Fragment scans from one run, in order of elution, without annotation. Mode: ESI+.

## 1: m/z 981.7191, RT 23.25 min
(129.987, 0.04)  (226.951, 0.04)  (265.963, 0.05)  (979.703, 0.50)  (981.718, 1.00)

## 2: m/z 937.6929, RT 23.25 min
(90.976, 0.03)  (226.952, 0.05)  (935.678, 0.33)  (937.692, 1.00)

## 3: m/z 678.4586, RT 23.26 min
(70.065, 0.09)  (115.086, 0.04)  (611.413, 0.04)  (612.921, 0.04)  (678.456, 1.00)

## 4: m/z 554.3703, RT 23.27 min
(133.086, 0.01)  (552.357, 0.01)  (554.370, 1.00)

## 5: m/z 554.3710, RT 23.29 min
(226.952, 0.01)  (281.936, 0.01)  (554.370, 1.00)

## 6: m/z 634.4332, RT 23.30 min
(90.977, 0.17)  (158.963, 0.02)  (226.951, 0.42)  (294.939, 0.02)  (362.926, 0.10)  (430.914, 0.03)  (634.432, 1.00)

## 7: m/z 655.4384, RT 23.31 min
(226.952, 0.04)  (554.371, 0.04)  (655.437, 1.00)

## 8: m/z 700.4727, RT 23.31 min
(90.977, 0.24)  (158.964, 0.06)  (226.951, 0.39)  (294.940, 0.06)  (362.926, 0.23)  (430.914, 0.12)  (634.434, 0.09)  (634.934, 0.05)  (698.453, 0.04)  (700.471, 1.00)

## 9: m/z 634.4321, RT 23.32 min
(90.976, 0.17)  (158.964, 0.05)  (226.951, 0.48)  (227.955, 0.02)  (294.939, 0.05)  (362.926, 0.09)  (430.913, 0.03)  (634.432, 1.00)

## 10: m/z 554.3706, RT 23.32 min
(554.371, 1.00)

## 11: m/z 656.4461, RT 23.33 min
(226.951, 0.03)  (554.369, 0.02)  (656.445, 1.00)

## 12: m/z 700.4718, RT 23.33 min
(90.977, 0.25)  (158.964, 0.07)  (226.951, 0.41)  (294.939, 0.05)  (362.927, 0.27)  (430.913, 0.12)  (633.426, 0.04)  (634.434, 0.08)  (634.935, 0.04)  (700.471, 1.00)

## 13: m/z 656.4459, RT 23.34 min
(226.951, 0.02)  (656.445, 1.00)

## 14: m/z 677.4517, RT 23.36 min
(70.065, 0.04)  (675.432, 0.03)  (677.451, 1.00)

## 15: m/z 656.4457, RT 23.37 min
(226.951, 0.02)  (656.446, 1.00)

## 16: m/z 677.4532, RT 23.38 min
(70.065, 0.03)  (115.086, 0.03)  (677.451, 1.00)

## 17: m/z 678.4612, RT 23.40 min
(70.065, 0.02)  (226.951, 0.02)  (678.459, 1.00)

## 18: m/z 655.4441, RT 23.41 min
(90.976, 0.04)  (226.951, 0.06)  (655.438, 1.00)

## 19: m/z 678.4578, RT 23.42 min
(70.064, 0.01)  (115.087, 0.02)  (678.458, 1.00)

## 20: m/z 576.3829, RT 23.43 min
(129.988, 0.05)  (265.961, 0.09)  (304.973, 0.05)  (576.384, 1.00)

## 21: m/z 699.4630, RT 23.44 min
(90.977, 0.14)  (158.964, 0.06)  (226.952, 0.22)  (294.939, 0.06)  (362.927, 0.14)  (430.915, 0.04)  (699.464, 1.00)

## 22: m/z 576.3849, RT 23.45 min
(129.988, 0.03)  (226.952, 0.02)  (265.962, 0.05)  (304.973, 0.03)  (576.384, 1.00)

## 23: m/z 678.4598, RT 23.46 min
(70.065, 0.02)  (678.458, 1.00)

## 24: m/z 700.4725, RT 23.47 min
(90.977, 0.17)  (158.964, 0.06)  (226.952, 0.26)  (294.940, 0.05)  (362.926, 0.14)  (430.915, 0.06)  (700.472, 1.00)

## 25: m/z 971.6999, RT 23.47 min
(90.977, 0.06)  (129.987, 0.02)  (158.964, 0.02)  (226.951, 0.05)  (362.927, 0.03)  (430.914, 0.05)  (702.473, 0.01)  (971.698, 1.00)

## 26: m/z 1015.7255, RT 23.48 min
(90.977, 0.03)  (129.987, 0.04)  (158.965, 0.02)  (226.951, 0.03)  (362.927, 0.02)  (430.910, 0.02)  (469.924, 0.02)  (1015.725, 1.00)

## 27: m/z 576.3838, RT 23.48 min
(129.988, 0.02)  (265.962, 0.03)  (304.974, 0.02)  (576.384, 1.00)

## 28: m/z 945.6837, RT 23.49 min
(85.997, 0.03)  (90.976, 0.05)  (129.987, 0.04)  (226.952, 0.05)  (265.963, 0.04)  (362.927, 0.03)  (401.938, 0.05)  (430.912, 0.03)  (943.646, 0.05)  (945.683, 1.00)

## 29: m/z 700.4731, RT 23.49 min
(90.976, 0.12)  (158.964, 0.03)  (226.952, 0.21)  (294.939, 0.03)  (362.926, 0.10)  (430.913, 0.05)  (700.471, 1.00)

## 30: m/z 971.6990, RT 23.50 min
(90.976, 0.01)  (158.964, 0.01)  (226.951, 0.01)  (362.926, 0.01)  (430.912, 0.01)  (771.519, 0.01)  (971.698, 1.00)

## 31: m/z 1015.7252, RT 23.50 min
(90.977, 0.01)  (129.988, 0.01)  (226.951, 0.01)  (430.914, 0.01)  (469.923, 0.01)  (733.468, 0.01)  (805.495, 0.01)  (815.544, 0.01)  (816.554, 0.01)  (1015.725, 1.00)

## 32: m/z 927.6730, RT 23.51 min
(90.977, 0.01)  (226.950, 0.01)  (645.419, 0.01)  (927.672, 1.00)

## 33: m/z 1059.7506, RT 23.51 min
(777.495, 0.02)  (859.571, 0.02)  (1059.749, 1.00)

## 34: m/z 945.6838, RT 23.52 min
(90.977, 0.06)  (129.987, 0.03)  (226.951, 0.07)  (265.961, 0.05)  (362.927, 0.04)  (401.938, 0.06)  (430.913, 0.04)  (469.923, 0.04)  (943.647, 0.42)  (945.683, 1.00)

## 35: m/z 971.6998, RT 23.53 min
(226.951, 0.01)  (430.914, 0.01)  (689.446, 0.01)  (771.523, 0.01)  (971.699, 1.00)

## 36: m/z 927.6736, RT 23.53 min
(645.418, 0.01)  (927.672, 1.00)

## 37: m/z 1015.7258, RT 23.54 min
(90.977, 0.01)  (129.987, 0.01)  (158.965, 0.01)  (226.950, 0.01)  (469.922, 0.01)  (733.470, 0.01)  (815.545, 0.02)  (816.552, 0.01)  (1015.724, 1.00)

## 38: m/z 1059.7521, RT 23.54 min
(90.977, 0.01)  (226.951, 0.01)  (777.494, 0.02)  (859.574, 0.01)  (1059.751, 1.00)

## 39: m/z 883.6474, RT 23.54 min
(90.977, 0.01)  (749.576, 0.02)  (883.646, 1.00)

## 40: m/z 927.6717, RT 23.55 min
(226.952, 0.01)  (645.419, 0.01)  (717.439, 0.01)  (927.671, 1.00)

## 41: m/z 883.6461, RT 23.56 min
(226.950, 0.01)  (749.575, 0.01)  (750.578, 0.01)  (883.646, 1.00)

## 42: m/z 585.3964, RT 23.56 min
(584.370, 0.02)  (584.871, 0.01)  (585.396, 1.00)

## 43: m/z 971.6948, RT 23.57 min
(90.977, 0.03)  (226.950, 0.01)  (362.925, 0.01)  (430.912, 0.02)  (689.441, 0.01)  (971.698, 1.00)

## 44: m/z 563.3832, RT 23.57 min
(90.976, 0.04)  (226.951, 0.13)  (362.928, 0.02)  (561.396, 0.02)  (563.384, 1.00)

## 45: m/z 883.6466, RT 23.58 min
(601.394, 0.01)  (749.579, 0.01)  (883.647, 1.00)

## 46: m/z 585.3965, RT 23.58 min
(584.370, 0.01)  (584.871, 0.01)  (585.397, 1.00)

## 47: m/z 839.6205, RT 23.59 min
(90.977, 0.03)  (226.951, 0.03)  (265.962, 0.01)  (362.925, 0.03)  (430.914, 0.02)  (839.621, 1.00)

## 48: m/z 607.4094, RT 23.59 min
(85.997, 0.01)  (90.977, 0.01)  (129.987, 0.02)  (226.951, 0.04)  (227.200, 0.01)  (265.963, 0.05)  (572.389, 0.01)  (576.383, 0.04)  (576.885, 0.02)  (607.409, 1.00)

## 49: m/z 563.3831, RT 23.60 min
(90.976, 0.07)  (226.951, 0.22)  (362.926, 0.03)  (561.397, 0.05)  (563.384, 1.00)

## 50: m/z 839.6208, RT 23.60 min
(90.976, 0.02)  (158.964, 0.01)  (226.951, 0.02)  (265.963, 0.01)  (362.927, 0.02)  (430.914, 0.02)  (702.467, 0.01)  (839.621, 1.00)

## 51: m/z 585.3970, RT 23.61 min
(226.950, 0.01)  (585.396, 1.00)

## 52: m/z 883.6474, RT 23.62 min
(226.951, 0.01)  (749.576, 0.02)  (883.646, 1.00)

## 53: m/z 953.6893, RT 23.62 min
(749.576, 0.04)  (883.647, 0.03)  (953.689, 1.00)

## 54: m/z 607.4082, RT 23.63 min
(129.987, 0.01)  (226.952, 0.02)  (227.200, 0.01)  (265.962, 0.03)  (309.278, 0.01)  (576.385, 0.01)  (576.887, 0.01)  (607.409, 1.00)

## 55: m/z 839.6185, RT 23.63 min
(90.976, 0.02)  (226.951, 0.01)  (294.938, 0.01)  (362.926, 0.02)  (430.913, 0.01)  (702.473, 0.01)  (839.620, 1.00)

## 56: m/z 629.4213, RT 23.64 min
(227.199, 0.01)  (309.277, 0.01)  (598.402, 0.01)  (629.421, 1.00)

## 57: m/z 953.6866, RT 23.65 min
(749.576, 0.07)  (953.686, 1.00)

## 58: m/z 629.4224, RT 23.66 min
(227.200, 0.02)  (309.278, 0.01)  (629.422, 1.00)

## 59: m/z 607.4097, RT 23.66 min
(85.997, 0.01)  (90.976, 0.01)  (129.987, 0.01)  (226.950, 0.02)  (227.200, 0.01)  (265.962, 0.04)  (309.278, 0.01)  (576.384, 0.01)  (607.409, 1.00)

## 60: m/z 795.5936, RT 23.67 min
(607.412, 0.01)  (629.418, 0.01)  (795.592, 1.00)

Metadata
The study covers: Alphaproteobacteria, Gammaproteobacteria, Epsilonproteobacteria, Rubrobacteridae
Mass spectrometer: maXis
Preparation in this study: Cultures (100 mL, mostly ASW/HD 1:10) grown 3-5 days; biomass extracted with acetone, reconstituted in acetonitrile; UPLC C18 column, positive ESI, Bruker maXis HD QToF, data-dependent MS/MS.
Sample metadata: method: C18 reversed phase, positive ESI, maXis QToF; material: bacterial cells; extract: acetone extract of biomass
Data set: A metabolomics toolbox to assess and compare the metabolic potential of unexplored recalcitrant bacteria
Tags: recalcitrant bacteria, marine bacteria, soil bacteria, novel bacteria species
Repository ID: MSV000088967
